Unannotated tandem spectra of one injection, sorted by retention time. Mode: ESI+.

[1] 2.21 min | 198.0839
132.0414:1 141.0499:2 145.0179:1 154.0566:7 155.0236:1 168.0223:2 173.9672:2 175.0281:1 175.9706:1 176.0710:11 178.0670:2 181.0327:2 188.1274:1 189.0392:2 192.9886:2 193.0358:2 194.9875:2 198.0832:100

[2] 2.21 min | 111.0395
79.0158:83 88.0225:100 88.0939:55 100.0290:30 111.0430:72

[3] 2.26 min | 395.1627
170.9542:16 207.0670:12 247.8755:15 257.8592:16 263.0701:16 274.8967:19 275.8439:22 298.8326:18 301.9192:27 305.8039:14 307.1786:17 323.8712:12 332.8465:21 356.9026:16 372.9003:12 379.9250:23 393.2020:15 395.1650:100

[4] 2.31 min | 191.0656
79.0079:3 127.0235:22 130.0445:13 134.9707:10 137.0297:6 138.0363:21 146.0394:21 147.0415:14 148.0327:21 162.0092:3 162.0617:15 174.9772:23 176.9834:21 178.9977:34 182.0659:26 191.0625:100

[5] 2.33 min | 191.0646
139.1080:10 143.9974:11 153.9487:10 154.0493:6 157.0573:2 160.9959:5 169.0491:17 171.9600:9 173.9855:6 174.9767:22 178.9977:20 191.0646:100

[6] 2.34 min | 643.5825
161.0642:14 183.0771:100 184.0794:13 184.1658:4 187.0367:4 251.0811:4 277.0952:4 391.8623:5 430.8753:4 482.8499:4 486.7682:4 500.1226:6 502.1142:5 506.5632:4 568.0795:4 579.7567:4 601.7661:4 610.7429:4

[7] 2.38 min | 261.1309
167.0497:4 196.9413:3 202.9567:5 207.0450:4 232.9654:5 235.9448:5 239.0680:6 243.1314:5 243.9533:4 245.0879:4 253.0635:4 261.1319:100

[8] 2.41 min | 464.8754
239.9417:18 314.8573:40 350.8737:17 351.8767:15 369.3547:17 374.8141:21 375.8186:21 387.8544:22 392.8376:24 410.8395:20 416.8406:16 428.8554:47 429.8492:30 438.8489:15 446.8598:74 447.8853:20 448.8564:16 464.8727:100

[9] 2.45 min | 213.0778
138.0326:27 147.0465:8 160.0476:10 163.9561:7 166.9327:7 169.0543:7 173.9276:7 173.9642:5 176.9827:10 181.0386:6 185.0650:5 188.9666:7 191.0620:7 205.0201:9 206.9850:6 207.0276:5 210.9760:6 213.0760:100

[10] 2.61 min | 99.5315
79.0202:9 80.9956:19 88.0232:100 97.0093:28

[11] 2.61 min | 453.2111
170.0770:2 184.9396:1 224.0903:2 261.0196:1 343.8333:1 350.8099:1 366.9227:1 378.8535:2 387.8482:2 393.2165:2 414.8642:2 416.8771:1 428.0974:1 433.8945:2 438.2298:1 450.8735:2 451.2171:50 453.2106:100

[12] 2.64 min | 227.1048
146.9125:14 174.0674:13 177.0537:11 183.0771:33 185.9287:16 188.9519:3 189.0295:8 191.9454:12 192.9474:12 194.9044:3 204.9479:16 208.9669:2 209.1583:7 209.9539:3 210.9700:8 216.0307:20 223.9533:15 227.1029:100

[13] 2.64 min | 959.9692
219.0783:1 230.0501:1 293.0150:1 633.3826:3 644.7587:3 649.0959:4 667.1862:3 685.7575:5 685.8090:3 699.7444:5 719.7379:5 821.3049:11 834.9287:4 891.6133:4 943.9658:2 955.1318:1 957.9890:8 959.9647:100

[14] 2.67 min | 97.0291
87.0042:100

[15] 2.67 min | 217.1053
183.9432:16 192.9878:9 198.9532:15 199.9264:15 202.0151:6 205.2503:2 210.9907:7 217.1030:100

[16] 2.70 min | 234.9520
169.0308:5 175.9286:8 180.9174:7 182.9358:7 198.9347:19 200.9485:8 203.0877:2 207.0479:6 209.0008:6 216.9365:24 217.9952:2 234.9519:100

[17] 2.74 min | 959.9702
442.8064:7 451.4839:5 471.9172:3 482.0083:6 548.7964:5 719.6266:4 737.1871:3 756.6545:4 776.9582:8 795.6663:7 800.9816:7 823.6708:4 849.4832:4 858.6313:5 864.0670:9 882.7144:3 957.9686:6 959.9700:100

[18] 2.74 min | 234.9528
100.9906:6 158.9027:9 164.9219:7 175.1004:9 175.9369:9 195.9278:8 198.9357:7 200.9508:12 201.9404:9 207.0604:7 216.9421:11 217.1017:10 217.9525:5 218.9546:8 219.0921:12 220.9971:9 224.0594:11 234.9537:100

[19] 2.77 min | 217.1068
92.9000:1 119.0450:6 123.1158:4 134.9370:6 137.0129:4 182.9084:5 188.9721:6 198.9579:13 201.0973:2 204.0594:7 206.9956:7 217.1048:100

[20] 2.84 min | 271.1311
147.0976:9 189.0427:9 194.9037:7 199.0090:8 203.9122:9 211.0907:8 211.8979:12 212.8884:7 216.9393:19 217.9411:7 224.8945:17 234.9520:100 236.9289:12 252.9619:33 253.9853:10 260.9243:15 261.9077:16 271.1322:13

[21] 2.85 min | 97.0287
78.9982:100 97.0307:83

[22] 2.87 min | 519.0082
186.9894:15 227.8596:12 325.0551:14 345.0622:14 362.9436:13 380.8901:17 386.8004:13 400.8864:13 441.4451:15 446.8578:12 498.4927:51 498.9761:13 501.7738:13 505.6593:15 507.4937:100 507.9954:43 508.5226:14 510.1044:15

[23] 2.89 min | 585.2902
304.3687:2 320.9194:2 321.3849:3 328.0472:2 345.8195:2 354.3325:2 361.9511:2 386.7821:2 390.3576:2 484.8008:2 486.8079:2 488.8353:2 503.4754:2 508.9830:3 548.7663:3 548.8091:3 583.2931:15 585.2908:100

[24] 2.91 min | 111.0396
79.0169:100 88.0239:79 96.0113:40 97.0273:54 99.0154:60 100.0358:45

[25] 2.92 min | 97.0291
78.9963:100

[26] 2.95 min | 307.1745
89.0610:100 90.0613:21 133.0842:57 144.0772:31 166.0835:30 173.1207:15 177.1099:80 193.0658:15 194.9148:22 206.8776:17 220.8465:17 221.1339:36 239.1544:33 270.8891:16 272.8861:20 276.9108:24 283.1746:51 305.1579:53

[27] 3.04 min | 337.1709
89.0604:6 133.0843:7 177.1122:4 188.1020:6 189.0462:6 205.0963:4 207.0536:10 218.0954:4 233.0694:14 240.1106:5 249.1134:6 277.0966:8 293.1410:13 315.1575:9 315.6609:6 321.1202:7 329.1811:6 337.1696:100

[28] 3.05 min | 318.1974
89.0611:45 124.0791:42 146.0943:39 155.0991:32 161.0586:24 177.1117:100 205.9219:26 232.9376:34 233.0704:23 249.9422:23 263.8838:23 276.9131:22 278.9247:30 297.0970:37 297.8987:22 300.9044:36 303.9009:28 308.9056:38

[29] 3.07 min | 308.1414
168.0558:11 174.0708:9 197.0902:9 204.8820:10 212.0504:9 212.9216:15 217.0384:9 218.0994:12 240.1058:11 256.0983:14 267.9243:10 275.0607:9 288.9310:9 290.9034:11 299.1300:14 299.9024:13 306.1570:9 308.1425:100

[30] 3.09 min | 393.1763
189.0464:7 207.0510:14 233.0698:17 251.0790:19 259.0860:5 277.0974:15 278.1050:4 295.1125:4 326.1473:7 347.1313:4 359.1808:10 359.6797:13 362.1954:4 365.1486:5 370.1737:100 370.6757:42 371.1863:15 371.6724:4

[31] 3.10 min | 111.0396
88.0219:31 89.6729:8 90.5257:47 97.0266:58 98.0317:17 98.5118:9 99.5305:100 100.2506:3 107.5207:19 108.5369:5

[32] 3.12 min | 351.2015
89.0599:100 90.0621:48 133.0931:77 175.0956:32 178.1195:35 221.1385:36 239.1472:31 240.8978:34 241.9346:32 294.8640:36 295.3679:39 307.1852:34 313.2046:32 313.8715:33 322.3827:37 333.3037:43 340.9589:42 349.1842:48

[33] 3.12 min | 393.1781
189.0437:20 190.0533:11 198.8823:8 233.0704:21 251.0783:17 277.0955:17 295.1215:9 303.1102:13 321.8687:8 326.3130:10 327.1523:11 341.3441:12 348.1029:8 352.8948:11 368.8756:9 370.1743:100 370.6873:26 386.8545:9

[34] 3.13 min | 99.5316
79.0188:100 88.0237:95 97.0298:94

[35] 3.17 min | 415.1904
189.0454:12 207.0548:5 233.0700:19 251.0785:25 277.0962:14 321.1176:4 348.1660:7 362.8490:3 370.1769:5 378.8717:7 381.1979:11 381.6972:8 384.2003:9 392.1871:100 392.6866:39 393.1942:15 394.1862:6 396.8875:3

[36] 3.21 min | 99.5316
86.9976:48 88.0242:100 97.0075:42 97.0299:51

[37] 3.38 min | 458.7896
87.0464:7 89.0601:67 107.0704:7 133.0865:100 166.0932:17 175.0954:7 177.1122:42 178.1173:9 188.1048:37 199.1294:8 221.1392:14 232.1264:18 239.1469:9 254.1424:6 283.1757:11 327.2006:10 450.2819:8 450.7683:6

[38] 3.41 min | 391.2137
104.0753:15 192.0101:21 204.8861:17 272.9359:17 310.9150:16 333.8673:21 350.8856:23 352.8707:30 354.8852:18 358.7378:22 368.8794:26 369.8041:22 370.8834:32 372.8817:35 388.7048:24 388.8995:28 389.1979:45 391.2130:100

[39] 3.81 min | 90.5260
82.5372:100 88.0238:64

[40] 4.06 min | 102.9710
79.0175:10 84.9610:100 88.0230:24 90.0181:11 91.0214:12

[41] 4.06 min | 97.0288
96.0079:22 97.0073:100

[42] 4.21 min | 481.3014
87.0782:38 103.0723:44 133.0840:71 177.1117:72 180.1045:57 207.0593:38 333.8664:35 366.8720:36 392.8310:47 428.8746:34 435.1420:41 446.8587:100 459.0894:44 460.5009:34 464.8775:73 465.8814:37 469.9382:41 479.2301:51

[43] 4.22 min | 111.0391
77.9975:49 79.0189:68 79.0630:22 88.0239:100 97.0312:92 107.9504:54

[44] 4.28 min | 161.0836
84.9593:20 108.9576:20 113.9680:17 116.0012:19 120.0577:29 125.9883:65 131.9757:22 141.0688:21 141.9571:19 143.9952:100 150.0806:30 150.9558:13 152.0775:21

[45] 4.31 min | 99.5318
79.0168:67 82.0169:10 88.0237:100 96.0077:13 97.0059:7 97.0288:96 98.0277:4

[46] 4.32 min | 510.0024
80.0542:18 177.1103:29 405.7997:13 424.2221:14 429.2339:15 467.4800:13 485.2641:22 487.2639:13 488.2789:13 489.9215:17 498.4922:45 499.0107:15 499.0795:18 507.2960:85 507.4949:100 507.7982:56 507.9942:17 508.2749:19

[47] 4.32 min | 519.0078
102.0698:22 103.0773:32 147.1056:35 189.0455:35 213.0237:20 293.0225:20 350.1766:23 378.8223:25 388.7562:21 399.0228:21 458.7341:22 498.4852:66 498.9919:25 499.5099:30 502.4002:24 507.4946:100 516.2661:24 519.0096:32

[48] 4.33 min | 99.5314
78.9946:19 79.0180:100 88.0243:83 97.0291:55

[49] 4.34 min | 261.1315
137.0966:4 186.0130:5 195.9341:5 214.2084:4 215.0249:6 220.9396:3 224.9058:3 231.0628:7 242.9510:3 261.1315:100

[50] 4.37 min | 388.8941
153.0641:22 233.2739:26 251.0746:21 285.9806:28 286.8554:24 310.9155:22 316.8591:56 336.8947:29 353.8695:21 368.8989:22 369.8759:28 370.8803:100 372.8828:43 373.1960:26 375.2026:28 386.2831:25 386.8793:27 388.8969:69

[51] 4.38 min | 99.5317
79.0190:44 79.1070:3 80.9923:16 82.0153:7 87.0032:5 88.0241:100 97.0306:49

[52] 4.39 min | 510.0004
131.0870:11 133.0853:20 180.1051:10 188.1026:13 223.1478:11 229.9241:13 266.1645:12 321.9303:16 322.2436:11 334.2072:10 340.9247:11 368.2013:12 476.1175:15 498.4934:59 498.6097:13 498.9827:18 507.4991:100 507.9919:27

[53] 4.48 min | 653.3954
133.0856:13 161.1089:8 187.0201:13 205.1432:10 233.1122:9 246.1446:9 279.1773:9 368.2183:8 428.8378:8 430.3601:11 510.4562:9 580.7520:11 586.0708:8 594.0552:9 641.3657:8 650.3841:15 651.3823:11 653.3917:100

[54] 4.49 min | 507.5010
103.0753:55 147.1063:36 157.0776:22 219.1090:27 249.1769:23 297.2017:24 321.9202:25 330.1628:21 330.2101:26 395.4768:29 492.5971:23 496.0284:25 498.4998:62 499.2708:22 499.4902:24 505.2837:62 505.9502:57 507.4995:100

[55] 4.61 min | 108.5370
88.0231:100 88.1122:11 89.9641:41 90.9468:53 97.0289:75 100.0329:27

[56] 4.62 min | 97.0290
95.0261:100

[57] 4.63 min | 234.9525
108.0329:14 149.0485:14 157.9284:17 189.0585:16 193.9740:17 200.9479:12 216.9474:15 218.9058:3 226.1251:15 233.1125:15 234.9538:100

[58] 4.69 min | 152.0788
84.9590:60 97.9893:60 120.0581:78 124.0551:68 129.0602:67 138.0220:100 138.0660:84 141.0661:95

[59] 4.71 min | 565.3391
133.0867:5 134.0899:3 135.0806:3 147.1017:4 233.0715:3 238.7899:3 277.0956:3 283.1732:5 302.1659:3 306.1631:3 379.8971:3 437.2607:3 514.9899:3 550.9476:3 562.3251:5 562.8525:4 563.3918:8 565.3358:100

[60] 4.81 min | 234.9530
169.9402:36 192.9407:32 193.9435:32 198.9253:19 198.9584:24 200.9425:26 203.9289:25 203.9536:38 207.0539:20 207.1136:23 211.9586:38 230.9390:28 234.9534:100

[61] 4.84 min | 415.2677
133.0853:7 147.0992:7 236.1784:7 267.8594:7 282.1562:8 303.8184:7 311.8598:9 320.9071:7 348.8742:7 349.8660:9 350.8609:11 358.2079:7 368.8725:11 369.8841:7 395.8836:7 396.8816:9 397.1818:10 415.2631:100

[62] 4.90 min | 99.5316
79.0162:31 88.0225:100 91.0255:25

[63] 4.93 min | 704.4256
117.0911:5 121.1019:4 133.0858:6 147.0986:6 180.0764:4 202.1196:5 283.8879:4 333.1933:4 424.2928:5 498.8416:4 527.2841:5 543.1169:4 589.7504:4 669.8656:4 681.0583:4 701.4105:8 701.9160:6 704.4229:100

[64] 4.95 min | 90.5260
79.0242:10 88.0237:100

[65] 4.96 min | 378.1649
278.8564:15 285.0590:16 290.8963:42 291.8515:21 292.0577:18 317.3418:17 318.8531:20 323.8633:16 327.8841:15 336.8969:18 338.9111:19 340.1436:15 360.1440:48 360.2804:16 367.3634:20 369.1613:21 375.3774:15 378.1609:100

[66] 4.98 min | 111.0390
79.0178:53 88.0004:51 88.0210:100 90.0064:49 96.0064:12 97.0293:18

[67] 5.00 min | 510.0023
184.0765:15 238.9788:20 250.0737:23 321.9237:23 395.9756:16 404.4926:16 414.2634:23 453.9357:21 454.9312:24 470.8087:26 473.7853:16 479.7381:15 490.9949:18 492.2472:18 498.4938:23 500.4351:21 507.4957:100 507.9998:18

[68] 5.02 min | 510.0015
85.0625:19 117.0919:28 123.1395:22 177.1177:20 229.9270:23 254.9668:17 324.8828:17 330.9636:20 339.9752:20 341.2354:18 381.1464:18 382.7599:17 434.7713:17 498.4925:62 499.0023:34 499.5338:16 507.5050:100 507.9907:45

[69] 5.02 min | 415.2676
103.0775:5 148.1080:4 165.1009:4 269.1895:5 322.1527:4 326.1376:4 338.8794:4 341.7953:4 356.8452:4 378.8714:5 386.8872:6 387.1779:5 397.2521:4 397.8788:7 398.8585:6 412.6832:4 413.2526:29 415.2665:100

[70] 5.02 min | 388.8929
238.8703:16 255.0899:12 302.8588:13 314.8561:15 316.8523:23 316.8961:14 317.8529:12 332.8657:18 334.8610:32 352.8679:42 366.8651:14 368.8818:14 370.8765:21 371.0947:14 371.8767:18 372.8772:13 386.8964:18 388.8950:100

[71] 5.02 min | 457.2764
89.0599:5 103.0748:10 168.0740:6 202.9520:5 291.1122:4 313.8460:5 314.7966:4 333.1991:5 347.8564:5 355.8244:5 360.1667:5 383.9957:5 392.3536:6 396.8403:4 415.1655:5 428.8358:4 430.3402:7 457.2780:100

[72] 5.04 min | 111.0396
74.9720:4 79.0182:40 81.9761:6 88.0224:100 91.0259:19 96.0077:5 96.9253:8 97.0047:7 97.0286:90 99.8513:2 99.9486:5 100.0094:7 100.0301:14 102.0334:6 108.0154:7 109.0361:5

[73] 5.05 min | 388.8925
149.0235:26 163.0969:27 195.0982:25 225.0404:27 235.0883:25 283.8167:23 290.8922:27 291.1169:24 298.8902:33 323.2237:24 332.8620:45 351.8741:28 352.8648:45 368.8795:41 370.8863:74 384.8873:25 386.4732:25 388.8958:100

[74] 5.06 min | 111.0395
78.0001:13 79.0170:35 81.8924:3 87.0042:16 88.0219:100 89.9872:2 90.0165:15 92.9520:8 96.0089:15 97.0285:39 97.8850:4 98.0227:13 99.9598:3 100.0318:11 108.9055:4

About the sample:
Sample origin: Homo sapiens
MS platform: maXis
Method: C18 reverse phase, ESI positive, maXis
Clinical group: healthy
Material: facial skin swab
Extract: ethanol-water 1:1
Data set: Shiseido skin samples
